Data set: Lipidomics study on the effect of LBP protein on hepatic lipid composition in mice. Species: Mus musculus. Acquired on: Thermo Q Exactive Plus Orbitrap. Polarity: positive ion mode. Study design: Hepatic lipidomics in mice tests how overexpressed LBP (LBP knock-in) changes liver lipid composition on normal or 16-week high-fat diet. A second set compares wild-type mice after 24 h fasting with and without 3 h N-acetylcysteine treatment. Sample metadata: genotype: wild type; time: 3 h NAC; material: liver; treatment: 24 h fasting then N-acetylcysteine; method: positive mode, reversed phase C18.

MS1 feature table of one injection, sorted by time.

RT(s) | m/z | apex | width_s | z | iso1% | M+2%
72 | 329.005 | 1.6e6 | 9 | - | - | -
72 | 473.264 | 1.3e6 | 17 | 1 | 35 | -
72 | 295.117 | 1.3e6 | 7 | - | - | -
72 | 846.440 | 1.3e6 | 8 | 1 | 64 | -
72 | 501.112 | 8.6e5 | 6 | - | - | -
72 | 532.290 | 8.5e5 | 6 | - | - | -
72 | 580.289 | 7.6e5 | 7 | - | - | -
72 | 260.258 | 7.5e5 | 8 | - | - | -
73 | 400.281 | 6.0e6 | 9 | 1 | 19 | -
73 | 406.352 | 3.3e6 | 11 | 1 | 29 | -
73 | 384.307 | 2.3e6 | 12 | - | - | -
73 | 414.215 | 1.6e6 | 10 | - | - | -
73 | 444.308 | 1.3e6 | 8 | - | - | -
73 | 770.459 | 1.2e6 | 9 | - | - | -
73 | 301.226 | 1.2e6 | 10 | - | - | -
73 | 851.397 | 7.9e5 | 7 | - | - | -
73 | 593.083 | 7.4e5 | 6 | - | - | -
73 | 356.266 | 7.0e5 | 11 | - | - | -
74 | 397.200 | 1.3e6 | 11 | - | - | -
76 | 426.320 | 6.4e6 | 10 | 1 | 29 | -
76 | 356.255 | 5.7e6 | 12 | 1 | 22 | -
76 | 458.216 | 3.0e6 | 11 | 1 | 28 | -
76 | 688.477 | 2.3e6 | 10 | 1 | 50 | -
76 | 373.273 | 2.0e6 | 10 | - | - | -
76 | 479.146 | 2.0e6 | 13 | 1 | 28 | -
76 | 441.190 | 1.8e6 | 11 | - | - | -
76 | 591.086 | 9.3e5 | 9 | - | - | -
77 | 340.281 | 2.7e6 | 15 | 1 | 21 | -
77 | 355.262 | 2.1e6 | 11 | - | - | -
77 | 271.274 | 8.2e5 | 9 | - | - | -
77 | 258.279 | 7.8e5 | 10 | - | - | -
77 | 244.263 | 7.6e5 | 10 | - | - | -
78 | 274.260 | 2.0e6 | 12 | - | - | -
78 | 486.248 | 1.8e6 | 12 | 1 | 31 | -
79 | 230.247 | 6.1e6 | 11 | 1 | 19 | -
79 | 256.263 | 1.8e6 | 17 | - | - | -
79 | 214.252 | 1.1e6 | 10 | - | - | -
79 | 644.452 | 1.0e6 | 10 | - | - | -
79 | 274.357 | 9.6e5 | 10 | - | - | -
79 | 200.237 | 6.9e5 | 7 | - | - | -
80 | 304.299 | 3.4e6 | 10 | 1 | 21 | -
80 | 414.372 | 2.3e6 | 10 | 1 | 26 | -
80 | 286.309 | 1.6e6 | 10 | - | - | -
80 | 363.278 | 1.4e6 | 8 | 1 | 29 | -
80 | 288.289 | 1.3e6 | 9 | - | - | -
80 | 285.220 | 8.3e5 | 12 | - | - | -
82 | 478.235 | 8.6e5 | 9 | - | - | -
83 | 272.258 | 3.0e6 | 10 | 1 | 19 | -
83 | 621.303 | 1.5e6 | 12 | 1 | 37 | -
84 | 353.984 | 1.9e6 | 11 | - | - | -
84 | 580.278 | 1.5e6 | 9 | 1 | 43 | -
84 | 428.313 | 1.1e6 | 7 | - | - | -
84 | 288.012 | 1.1e6 | 9 | - | - | -
84 | 355.980 | 9.4e5 | 10 | 1 | 34 | -
84 | 433.176 | 9.0e5 | 9 | - | - | -
84 | 254.247 | 7.4e5 | 10 | - | - | -
84 | 354.993 | 7.2e5 | 6 | - | - | -
84 | 400.050 | 6.5e5 | 8 | - | - | -
84 | 334.213 | 6.3e5 | 10 | - | - | -
86 | 428.388 | 3.1e6 | 10 | 1 | 26 | -
86 | 368.313 | 1.8e6 | 5 | - | - | -
86 | 384.286 | 1.8e6 | 6 | - | - | -
86 | 434.383 | 1.2e6 | 10 | - | - | -
86 | 416.387 | 1.1e6 | 9 | 1 | 34 | -
87 | 390.357 | 1.2e7 | 10 | 1 | 24 | -
87 | 556.278 | 2.2e6 | 7 | 1 | 30 | -
87 | 290.283 | 1.1e6 | 11 | - | - | -
88 | 388.251 | 2.9e6 | 10 | - | - | -
88 | 500.276 | 1.6e6 | 9 | - | - | -
88 | 412.250 | 1.5e6 | 12 | - | - | -
88 | 540.305 | 1.2e6 | 6 | - | - | -
88 | 412.339 | 1.2e6 | 6 | - | - | -
88 | 432.382 | 9.9e5 | 10 | - | - | -
88 | 509.286 | 8.7e5 | 8 | - | - | -
88 | 638.329 | 7.6e5 | 11 | - | - | -
88 | 674.281 | 7.2e5 | 6 | - | - | -
88 | 900.797 | 6.9e5 | 14 | - | - | -
88 | 758.568 | 6.5e5 | 6 | - | - | -
89 | 1157.654 | 3.9e6 | 6 | 1 | 73 | 18
89 | 869.636 | 3.4e6 | 6 | 1 | 45 | -
89 | 1173.626 | 2.9e6 | 5 | 1 | 70 | -
89 | 296.258 | 1.6e6 | 10 | - | - | -
89 | 546.282 | 8.7e5 | 11 | - | - | -
89 | 476.277 | 8.6e5 | 6 | - | - | -
89 | 440.336 | 7.7e5 | 7 | - | - | -
90 | 468.308 | 2.7e6 | 12 | - | - | -
90 | 258.279 | 2.4e6 | 11 | - | - | -
90 | 430.403 | 1.9e6 | 12 | 1 | 32 | -
90 | 1149.627 | 1.5e6 | 5 | 1 | 68 | -
90 | 564.247 | 1.3e6 | 8 | - | - | -
90 | 280.263 | 1.2e6 | 11 | - | - | -
92 | 582.294 | 1.2e7 | 13 | 1 | 32 | 12
92 | 1133.653 | 2.4e6 | 7 | 1 | 60 | -
92 | 550.328 | 1.1e6 | 7 | - | - | -
92 | 298.273 | 1.1e6 | 26 | - | - | -
92 | 568.092 | 9.3e5 | 13 | - | - | -
93 | 566.321 | 1.1e7 | 21 | - | - | -
93 | 1093.624 | 7.3e6 | 8 | 1 | 67 | 32
93 | 548.274 | 2.5e6 | 12 | 1 | 41 | -
93 | 572.435 | 1.2e6 | 12 | - | - | -
